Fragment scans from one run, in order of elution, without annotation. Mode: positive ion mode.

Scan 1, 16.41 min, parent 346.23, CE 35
135.05   100

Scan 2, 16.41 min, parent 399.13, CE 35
126.01   5, 144.08   100, 145.07   5, 311.15   15, 312.18   36, 354.16   6, 355.20   11, 381.27   4, 382.18   7

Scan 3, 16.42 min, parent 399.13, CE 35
126.14   5, 144.09   100, 145.07   10, 311.37   10, 312.22   44, 313.33   4, 355.25   5, 356.19   11, 383.23   6

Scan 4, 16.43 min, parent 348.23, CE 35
135.05   100, 136.06   5

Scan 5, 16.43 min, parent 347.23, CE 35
135.13   100, 136.09   4

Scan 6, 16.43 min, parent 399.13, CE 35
126.02   5, 144.04   100, 145.10   6, 311.17   17, 312.19   39, 354.16   6, 355.23   11, 382.23   8

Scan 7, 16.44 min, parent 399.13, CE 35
144.06   100, 310.27   8, 311.29   17, 312.19   32, 354.21   12, 381.22   11

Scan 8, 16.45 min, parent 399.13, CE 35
126.08   5, 144.03   100, 145.09   10, 311.33   9, 312.25   45, 313.22   5, 355.26   4, 356.20   10, 383.20   7

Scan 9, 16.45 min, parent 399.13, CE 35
125.97   4, 144.03   100, 145.05   5, 311.24   17, 312.24   37, 354.18   5, 355.20   12, 382.19   9

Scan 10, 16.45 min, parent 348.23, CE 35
117.09   4, 135.03   100, 136.15   5

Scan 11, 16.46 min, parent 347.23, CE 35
116.99   4, 135.05   100, 136.09   4

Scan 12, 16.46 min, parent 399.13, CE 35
126.08   5, 144.06   100, 310.25   7, 311.29   15, 312.25   34, 354.23   13, 381.25   9

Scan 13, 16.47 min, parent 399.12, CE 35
126.10   4, 144.01   100, 145.07   10, 311.26   8, 312.16   45, 313.13   6, 355.21   6, 356.22   10, 382.20   5, 383.23   7

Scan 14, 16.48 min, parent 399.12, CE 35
126.07   4, 144.02   100, 145.10   5, 311.29   19, 312.21   33, 354.14   5, 355.20   10, 382.15   8

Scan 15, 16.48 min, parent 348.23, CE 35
135.01   100, 136.07   5

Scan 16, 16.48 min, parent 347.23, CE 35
135.03   100, 136.10   4

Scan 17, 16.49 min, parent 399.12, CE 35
126.03   5, 144.06   100, 310.26   9, 311.23   15, 312.20   32, 354.21   12, 381.18   12

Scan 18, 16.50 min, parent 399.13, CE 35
126.09   5, 144.03   100, 145.13   8, 311.21   7, 312.23   48, 313.24   4, 355.26   6, 356.29   12, 382.26   5, 383.20   5

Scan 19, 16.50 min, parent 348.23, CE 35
135.07   100, 136.17   6

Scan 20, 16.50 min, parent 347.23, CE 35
135.05   100, 136.12   5, 329.13   7

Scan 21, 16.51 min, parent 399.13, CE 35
125.98   4, 144.05   100, 145.11   5, 311.27   17, 312.21   37, 354.14   5, 355.18   10, 381.14   4, 382.28   9

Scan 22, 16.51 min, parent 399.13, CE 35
126.10   5, 144.05   100, 310.27   7, 311.23   14, 312.22   34, 354.22   13, 381.25   10

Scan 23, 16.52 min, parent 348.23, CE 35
117.13   5, 135.03   100, 136.05   7, 329.31   4, 330.25   6, 331.21   5

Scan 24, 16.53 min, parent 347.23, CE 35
117.07   5, 135.03   100, 329.10   12

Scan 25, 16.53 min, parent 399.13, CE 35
126.13   5, 144.08   100, 145.07   5, 311.36   8, 312.20   46, 355.16   5, 356.19   15, 382.15   5, 383.20   9

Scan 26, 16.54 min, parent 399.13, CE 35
126.09   5, 144.08   100, 145.16   4, 311.30   16, 312.20   34, 354.29   6, 355.21   11, 381.22   5, 382.19   11

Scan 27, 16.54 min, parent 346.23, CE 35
135.07   100, 161.25   5, 178.07   7, 186.19   28, 230.34   15, 231.18   30, 274.27   5, 275.13   15, 292.35   10, 293.20   20
300.52   7, 327.64   13, 328.29   26, 329.01   8

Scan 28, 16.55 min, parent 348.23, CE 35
135.01   100, 136.09   6, 162.34   4, 302.96   4, 329.30   20, 330.27   25, 331.27   18

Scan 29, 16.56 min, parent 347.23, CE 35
117.07   4, 135.06   100, 186.14   4, 231.16   7, 293.30   4, 311.05   4, 328.45   9, 329.26   34, 330.08   4

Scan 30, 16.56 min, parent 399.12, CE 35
126.10   6, 144.06   100, 145.03   5, 311.17   6, 312.18   52, 355.23   6, 356.22   16, 382.20   5, 383.19   11

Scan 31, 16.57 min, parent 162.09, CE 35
117.01   99, 118.04   15, 146.03   100

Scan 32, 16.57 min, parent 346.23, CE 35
135.07   100, 161.11   12, 178.11   15, 186.15   44, 230.16   10, 231.24   73, 275.12   30, 292.09   14, 293.24   46, 300.25   9
310.28   12, 327.65   19, 328.31   94, 329.33   12

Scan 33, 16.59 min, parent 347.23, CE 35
135.07   96, 136.02   5, 162.34   4, 163.08   4, 186.23   4, 286.67   5, 287.54   5, 300.20   5, 301.14   12, 301.97   5
311.21   13, 328.28   14, 329.24   100, 330.16   9

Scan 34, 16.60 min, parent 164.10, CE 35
117.05   92, 118.03   14, 146.02   100

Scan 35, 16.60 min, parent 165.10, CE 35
118.05   97, 146.99   100

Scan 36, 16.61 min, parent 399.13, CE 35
126.04   4, 144.00   100, 145.02   6, 312.14   61, 355.27   9, 356.22   19, 382.38   8, 383.27   21

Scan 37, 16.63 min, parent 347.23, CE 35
135.11   56, 287.91   5, 300.30   6, 301.13   6, 311.26   12, 329.17   100, 330.10   6, 338.00   4

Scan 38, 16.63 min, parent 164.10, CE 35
117.07   91, 118.02   12, 146.07   100

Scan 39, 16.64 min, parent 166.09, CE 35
120.07   100, 149.01   5

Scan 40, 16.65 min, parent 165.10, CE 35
118.06   98, 121.08   5, 146.97   100, 155.78   5

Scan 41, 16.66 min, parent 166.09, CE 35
118.02   22, 120.05   100, 121.06   9, 125.95   53, 146.98   21, 149.05   7

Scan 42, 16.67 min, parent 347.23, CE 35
135.12   48, 300.19   6, 301.12   11, 311.18   13, 312.26   4, 329.18   100, 330.19   12, 338.07   10

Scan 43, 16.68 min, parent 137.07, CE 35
80.97   6, 90.01   100, 91.06   5, 95.11   6, 109.05   4, 118.96   6, 119.98   6

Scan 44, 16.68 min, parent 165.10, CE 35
118.02   98, 137.06   6, 146.98   100, 155.82   5

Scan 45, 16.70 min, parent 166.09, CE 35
118.12   17, 120.07   100, 121.07   9, 125.84   54, 146.94   17, 148.99   8

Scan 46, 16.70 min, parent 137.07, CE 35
81.04   4, 89.98   100, 91.00   5, 95.02   7, 118.98   5, 119.96   6

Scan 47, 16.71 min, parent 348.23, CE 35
135.05   42, 285.27   7, 288.97   5, 294.65   4, 302.35   8, 303.22   10, 306.87   7, 312.22   10, 313.15   5, 317.21   5
330.19   100, 331.22   11, 339.05   11

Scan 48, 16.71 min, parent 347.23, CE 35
135.13   43, 211.90   4, 239.28   4, 300.38   4, 301.14   11, 302.31   5, 306.01   4, 311.18   8, 318.90   7, 329.15   100
330.11   17, 337.66   6, 338.37   10

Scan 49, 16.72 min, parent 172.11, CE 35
127.08   100, 128.08   14, 132.01   8, 156.12   5, 157.12   8

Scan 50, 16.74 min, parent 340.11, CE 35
305.18   12, 322.91   100

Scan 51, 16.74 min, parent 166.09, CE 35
120.08   100, 148.98   5

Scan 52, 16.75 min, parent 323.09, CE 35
305.12   100

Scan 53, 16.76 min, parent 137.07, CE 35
81.06   5, 90.03   100, 91.08   5, 95.17   8, 118.91   5, 120.08   6

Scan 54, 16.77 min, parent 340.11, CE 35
305.17   12, 322.92   100

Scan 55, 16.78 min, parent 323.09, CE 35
305.13   100

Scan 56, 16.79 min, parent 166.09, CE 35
120.03   100, 149.12   6

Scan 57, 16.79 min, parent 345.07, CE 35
156.06   90, 184.11   4, 212.09   14, 230.07   17, 299.24   4, 326.32   10, 327.16   100

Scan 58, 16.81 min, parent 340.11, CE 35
305.21   13, 322.90   100

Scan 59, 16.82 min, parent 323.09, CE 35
305.15   100

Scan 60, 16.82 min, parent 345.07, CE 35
156.07   98, 212.06   16, 230.10   16, 299.27   5, 326.50   11, 327.20   100

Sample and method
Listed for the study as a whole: Medicago truncatula, blank sample
Mass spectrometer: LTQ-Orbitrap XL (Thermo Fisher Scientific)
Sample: treatment: 13C-labeled; cultivar: Jemalong A17; tissue: shoot; organism: Medicago truncatula
Title: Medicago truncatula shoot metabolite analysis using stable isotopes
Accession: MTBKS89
